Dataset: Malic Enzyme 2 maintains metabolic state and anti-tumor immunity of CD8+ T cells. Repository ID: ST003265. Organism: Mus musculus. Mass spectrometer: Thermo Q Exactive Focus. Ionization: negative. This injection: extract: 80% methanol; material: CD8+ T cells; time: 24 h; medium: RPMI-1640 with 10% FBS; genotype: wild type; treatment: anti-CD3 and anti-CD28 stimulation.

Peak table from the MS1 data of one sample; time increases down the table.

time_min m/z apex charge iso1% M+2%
2.62 559.293 1.8e5 - - -
2.62 241.942 1.5e5 - - -
2.62 277.181 1.5e5 - - -
2.63 265.141 1.1e6 - - -
2.63 138.020 6.6e5 - - -
2.63 213.186 5.9e5 1 15 -
2.63 413.198 2.4e5 - - -
2.63 459.204 2.2e5 - - -
2.63 669.439 2.0e5 - - -
2.63 352.122 1.6e5 - - -
2.63 436.108 1.6e5 - - -
2.63 505.391 1.5e5 - - -
2.63 119.035 1.4e5 - - -
2.65 197.061 1.4e6 1 14 -
2.65 175.116 5.1e5 - - -
2.65 277.018 3.0e5 - - -
2.65 638.264 2.0e5 - - -
2.66 126.905 2.3e6 - - -
2.66 235.138 3.2e5 - - -
2.66 429.081 2.9e5 - - -
2.66 213.079 1.8e5 - - -
2.66 93.035 1.7e5 - - -
2.66 225.056 1.6e5 - - -
2.68 151.040 3.0e5 - - -
2.68 236.106 3.0e5 - - -
2.68 265.162 2.9e5 - - -
2.68 172.992 2.5e5 - - -
2.68 283.273 2.3e5 - - -
2.68 252.931 1.7e5 - - -
2.68 270.026 1.5e5 - - -
2.68 265.163 1.5e5 - - -
2.68 419.068 1.3e5 - - -
2.71 165.041 1.3e6 - - -
2.71 362.173 8.6e5 1 22 -
2.71 265.158 6.0e5 - - -
2.71 149.010 2.8e5 - - -
2.71 437.104 2.4e5 - - -
2.71 501.218 2.2e5 - - -
2.71 265.089 2.2e5 - - -
2.73 129.056 1.6e6 1 8 -
2.73 317.083 8.0e5 1 20 -
2.73 221.082 7.6e5 - - -
2.73 299.260 4.6e5 1 19 -
2.73 239.063 3.7e5 - - -
2.73 283.275 2.0e5 - - -
2.73 255.177 2.0e5 - - -
2.73 457.318 1.7e5 - - -
2.73 101.981 1.6e5 - - -
2.73 166.041 1.5e5 - - -
2.73 482.177 1.3e5 - - -
2.74 185.155 3.7e5 - - -
2.74 144.046 3.5e5 - - -
2.76 241.039 4.7e5 - - -
2.76 218.048 4.6e5 2 44 -
2.76 160.897 3.1e5 - - -
2.76 284.224 1.4e5 - - -
2.76 607.983 1.4e5 - - -
2.77 438.028 9.3e5 1 21 -
2.77 375.032 7.1e5 1 28 -
2.77 135.045 4.1e5 - - -
2.77 314.026 2.7e5 - - -
2.77 641.188 2.2e5 - - -
2.77 215.838 1.8e5 - - -
2.77 483.171 1.8e5 - - -
2.77 146.025 1.5e5 - - -
2.77 379.253 1.3e5 - - -
2.79 83.025 2.2e6 - - -
2.79 91.030 9.1e5 - - -
2.79 297.244 8.3e5 1 19 -
2.79 109.041 7.6e5 - - -
2.79 255.225 6.1e5 - - -
2.79 92.026 4.4e5 - - -
2.79 82.030 3.3e5 - - -
2.79 107.025 2.9e5 - - -
2.79 255.245 2.8e5 - - -
2.79 177.093 2.4e5 - - -
2.79 130.041 1.9e5 - - -
2.79 86.025 1.8e5 - - -
2.79 96.009 1.5e5 - - -
2.79 169.087 1.4e5 - - -
2.79 203.989 1.3e5 - - -
2.80 171.139 1.7e6 1 10 -
2.80 212.075 1.1e6 - - -
2.80 255.227 7.4e5 - - -
2.80 295.228 2.4e5 - - -
2.80 283.257 2.2e5 - - -
2.82 213.056 1.5e6 1 17 -
2.82 433.333 3.8e5 1 18 -
2.82 119.947 2.8e5 - - -
2.82 209.949 2.6e5 - - -
2.82 365.119 2.0e5 - - -
2.82 337.909 1.4e5 - - -
2.83 255.242 4.9e5 - - -
2.83 91.022 2.0e5 - - -
2.85 112.986 1.4e6 - - -
2.85 116.907 1.2e6 - - -
2.85 486.878 1.8e5 - - -
2.86 269.213 8.2e5 - - -
2.86 279.922 3.3e5 - - -
2.86 559.306 1.5e5 - - -
